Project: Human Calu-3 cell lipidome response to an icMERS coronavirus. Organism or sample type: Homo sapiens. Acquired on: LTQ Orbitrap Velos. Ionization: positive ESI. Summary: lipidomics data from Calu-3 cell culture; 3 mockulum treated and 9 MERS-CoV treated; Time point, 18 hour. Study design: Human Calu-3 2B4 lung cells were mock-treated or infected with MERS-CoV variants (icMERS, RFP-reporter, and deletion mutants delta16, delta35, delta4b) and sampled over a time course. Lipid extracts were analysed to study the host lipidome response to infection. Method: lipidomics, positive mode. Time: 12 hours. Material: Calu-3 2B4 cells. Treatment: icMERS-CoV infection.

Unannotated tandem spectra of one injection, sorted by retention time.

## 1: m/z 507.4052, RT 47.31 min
197.0208 5
225.0959 9
241.0056 4
253.0659 11
306.3365 7
308.0031 5
368.1015 4
395.1575 6
407.4922 9
433.4993 4
447.4368 16
448.4994 5
449.4354 9
461.5169 11
462.4953 60
463.6585 4
475.7725 5
477.3971 8
488.7870 5
489.5852 100
490.5197 11

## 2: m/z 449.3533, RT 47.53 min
121.8395 5
130.0019 6
149.0234 100
150.0268 71
151.0290 23
157.9549 6
273.0088 6
359.9868 5
383.3649 8
449.3593 77

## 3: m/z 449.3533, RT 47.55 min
85.0195 23
86.0396 9
99.0272 20
100.0975 9
141.0134 64
142.0345 54
143.0038 14
148.9294 8
149.9570 6
289.1051 36
290.1613 94
291.1189 100
308.2005 12
309.1890 19
431.4173 9

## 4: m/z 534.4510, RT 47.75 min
192.1049 4
238.2525 5
253.2718 9
281.2463 9
296.3171 5
324.1505 18
353.3343 8
363.3236 10
365.3795 5
381.4393 7
389.3495 8
428.4165 4
434.2920 8
447.4986 5
449.1158 8
461.4069 5
473.2693 7
475.2153 11
475.8979 5
476.9778 11
477.9906 4
479.5127 5
491.2747 13
492.7024 5
496.5512 6
498.6679 8
515.6074 6
516.5385 100
517.4858 38
526.1134 4
528.4681 10

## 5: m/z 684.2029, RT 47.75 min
147.0659 10
149.0449 30
184.0736 4
207.0327 8
221.0842 40
223.0634 8
225.0431 28
239.0954 12
266.9984 8
281.0519 16
285.0095 18
299.0612 13
341.0177 100
355.0698 66
359.0284 71
400.9846 13
415.0363 4
429.0887 37
475.0014 5

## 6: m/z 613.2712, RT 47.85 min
239.1645 40
327.2721 59
339.9937 21
594.8231 7
596.1812 100

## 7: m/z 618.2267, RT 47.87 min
151.1084 6
157.8431 6
201.2543 6
206.0626 6
294.1769 7
320.3337 6
321.2832 11
325.3484 7
328.2807 10
335.2343 5
369.3045 11
446.3178 11
455.3490 19
458.6710 5
475.6552 6
503.2609 7
519.2390 12
529.3784 5
533.3362 15
544.5493 6
551.8064 19
555.6288 20
558.8088 37
559.7990 14
561.0100 10
561.6805 6
565.1738 5
571.5676 11
573.5781 8
574.6328 10
583.4124 21
599.5346 31
600.7141 100
601.4803 87
608.9438 28
610.0350 32

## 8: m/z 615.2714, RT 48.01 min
239.1588 25
240.2162 7
241.2648 10
327.3034 21
328.3268 22
329.3382 5
342.0414 10
596.8578 7
598.1123 100
598.8388 4
607.4239 5

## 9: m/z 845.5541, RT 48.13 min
505.2748 75
506.1517 4
506.9951 5
559.5099 6
585.6083 100
660.7860 19
827.7777 12

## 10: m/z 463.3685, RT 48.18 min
83.1073 10
85.1129 44
86.1019 25
98.9718 53
100.0766 30
141.0302 79
142.0577 81
143.0549 13
148.9928 11
151.0327 7
155.0581 57
156.1451 34
157.1759 10
165.0788 17
167.0550 7
167.9836 9
193.0206 52
211.0879 7
289.2405 34
290.1746 81
291.1213 95
303.2975 14
304.2349 70
305.1527 62
307.2727 19
308.1856 49
309.2607 36
321.0770 9
322.1879 39
323.2393 55
351.2880 17
381.4147 8
397.3642 8
419.3813 17
445.3661 100
446.2332 31

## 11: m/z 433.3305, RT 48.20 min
85.0226 40
99.0410 23
127.0881 87
141.0716 84
148.9632 28
210.9146 4
213.0333 6
275.0671 99
279.1655 5
289.0658 100
293.2010 34
307.2085 35
313.2254 6
319.0227 6
320.8977 57
321.9357 4
322.8612 33
373.3118 6
383.3995 6
397.2666 9
415.4458 44
416.3822 30

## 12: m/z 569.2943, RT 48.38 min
401.1067 21
457.1690 100
513.2316 11

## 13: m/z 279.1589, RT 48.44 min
148.9305 24
167.0208 22
204.1562 6
204.9868 100
233.1461 5
235.0424 7
237.0734 8
251.2992 5
261.1571 33
262.1509 7

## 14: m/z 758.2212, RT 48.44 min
149.0448 11
184.0733 100
185.0770 5
221.0845 10
225.0434 5
281.0511 22
299.0617 16
341.0172 14
355.0703 9
359.0283 9
415.0369 12

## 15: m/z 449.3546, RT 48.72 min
85.0787 20
99.0847 17
100.0796 9
141.0427 81
142.0390 57
143.1278 13
148.9829 17
149.9384 17
150.9919 7
289.1415 48
290.1362 91
291.1401 100
307.2583 7
308.2025 16
309.2554 29
389.3857 9
421.3782 5
431.4932 43
432.3495 9

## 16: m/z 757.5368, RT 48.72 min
149.0443 16
155.0108 15
184.0733 100
185.0764 23
186.0783 15
221.0834 10
265.2569 4
281.0514 21
299.0620 15
339.2901 21
341.0186 17
355.0700 7
359.0283 11
415.0390 9
517.2283 4

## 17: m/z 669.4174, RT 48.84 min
219.1881 8
223.0983 12
284.3357 11
327.1395 8
340.0186 16
366.3049 10
385.1958 10
387.4233 8
393.0343 8
409.3835 10
411.1779 11
469.3141 9
483.4101 14
509.3156 8
511.1902 12
543.6225 13
545.5675 17
549.5059 11
567.5833 8
571.6100 9
587.4352 8
591.3486 9
595.5919 10
597.5381 13
609.3264 12
611.6064 29
612.4316 9
613.6045 9
623.6388 15
625.1851 23
626.4303 8
634.6538 27
645.2760 7
650.9568 18
651.7400 83
652.7001 100

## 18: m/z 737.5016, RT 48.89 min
154.9183 5
171.1286 4
184.1382 14
226.1483 5
250.1608 4
345.2407 7
352.4172 100
364.1957 5
369.2822 5
407.6714 8
421.3799 5
473.2912 8
489.5338 4
509.3788 5
562.7469 5
579.6332 9
583.7354 4
591.5035 8
596.7895 35
601.5412 4
639.7346 28
641.8869 5
655.7247 12
663.9415 7
676.8995 9
677.6851 14
678.6763 20
679.6910 16
689.6933 10
702.8627 6
703.8036 5
719.6768 49
720.7883 7
725.8055 7
729.2934 9

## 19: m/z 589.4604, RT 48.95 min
307.1671 6
313.2709 52
325.3413 4
327.3610 18
407.3849 5
445.4162 5
446.6997 7
479.3506 4
515.4188 11
529.4152 20
530.3787 4
531.5134 100
543.3782 6
554.5838 7
571.4808 73
572.4752 9

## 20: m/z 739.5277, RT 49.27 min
154.9125 17
191.1274 5
195.0261 5
205.1263 6
210.9060 18
219.1248 6
247.1594 22
265.1705 82
275.2697 5
285.2650 15
303.2141 60
321.2189 33
323.3598 5
339.3204 4
401.2303 31
419.2260 27
457.3790 27
475.2859 34
529.5555 13
603.5640 100
604.5200 8
683.5912 5
721.7941 10
722.4244 20

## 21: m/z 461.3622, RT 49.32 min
99.0276 36
113.0668 9
141.0462 66
148.9480 9
155.0371 65
289.0671 100
301.9667 4
303.1201 93
307.1694 32
321.1753 25

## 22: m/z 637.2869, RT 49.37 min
99.0262 16
147.1171 14
197.0036 4
260.9750 7
369.1649 5
393.0675 8
449.1316 64
637.2879 100

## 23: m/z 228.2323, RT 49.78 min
88.0369 7
95.1160 9
128.0030 17
137.0955 4
166.0713 8
168.0209 6
169.1638 14
175.1849 41
192.1659 8
193.1298 100
210.1301 38
211.1677 91

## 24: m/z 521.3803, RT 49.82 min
249.2409 5
283.2653 6
291.3429 5
301.2016 5
327.3220 25
349.3091 65
350.3754 10
355.3774 20
377.3160 100
378.4209 12
386.2671 4
417.4354 7
437.4769 7
447.2661 5
461.4275 21
462.3797 7
467.4934 4
475.5382 12
476.4753 45
479.4566 6
485.7005 5
491.5732 7
503.5218 98
504.4141 34
512.9841 4

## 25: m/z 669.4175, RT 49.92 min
181.1737 5
243.2501 8
250.2642 6
251.2330 11
265.2743 7
295.1547 12
311.2398 17
325.3008 6
337.3344 5
340.1462 9
369.4337 15
387.2217 9
390.3487 5
413.0789 9
470.9906 9
479.4930 8
484.9299 6
492.8873 6
493.5101 5
539.6175 5
545.5822 23
567.6078 12
571.5303 6
609.5026 5
611.5046 100
612.3581 5
613.5944 5
621.6143 8
625.7178 8
633.7204 22
634.5214 7
635.5958 8
637.3490 5
650.4987 10
651.5488 62
652.5107 35

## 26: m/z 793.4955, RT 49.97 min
184.0736 58
185.0768 5
198.9746 77
216.9856 5
515.2731 6
537.2556 6
793.4960 100

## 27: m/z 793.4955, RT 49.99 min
184.0034 43
184.9938 9
198.9054 100
268.2904 4
382.3497 5
511.3625 6
537.3583 16
538.4896 7
606.7361 10
617.6201 5
639.6511 8
640.7039 7
669.5947 11
719.5178 4
733.6292 5
734.5350 12
735.7103 17
757.6118 7
775.7692 22
776.7119 10

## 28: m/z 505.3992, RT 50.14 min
133.0247 5
147.0864 4
183.0981 4
282.2410 11
287.1888 8
335.2383 5
364.4108 6
391.3228 6
409.7719 4
445.4577 12
447.4685 16
449.3010 4
459.8182 5
460.7678 6
469.4447 13
487.5761 100
488.5208 59
497.0016 16

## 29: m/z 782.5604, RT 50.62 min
183.9346 100
184.9566 19
185.9629 8
599.5944 9
723.5128 66
724.5557 6

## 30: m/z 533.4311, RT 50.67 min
144.1099 85
155.1208 83
252.9795 100
331.8311 77
360.9685 86
461.0320 80
461.4376 92
465.2505 99
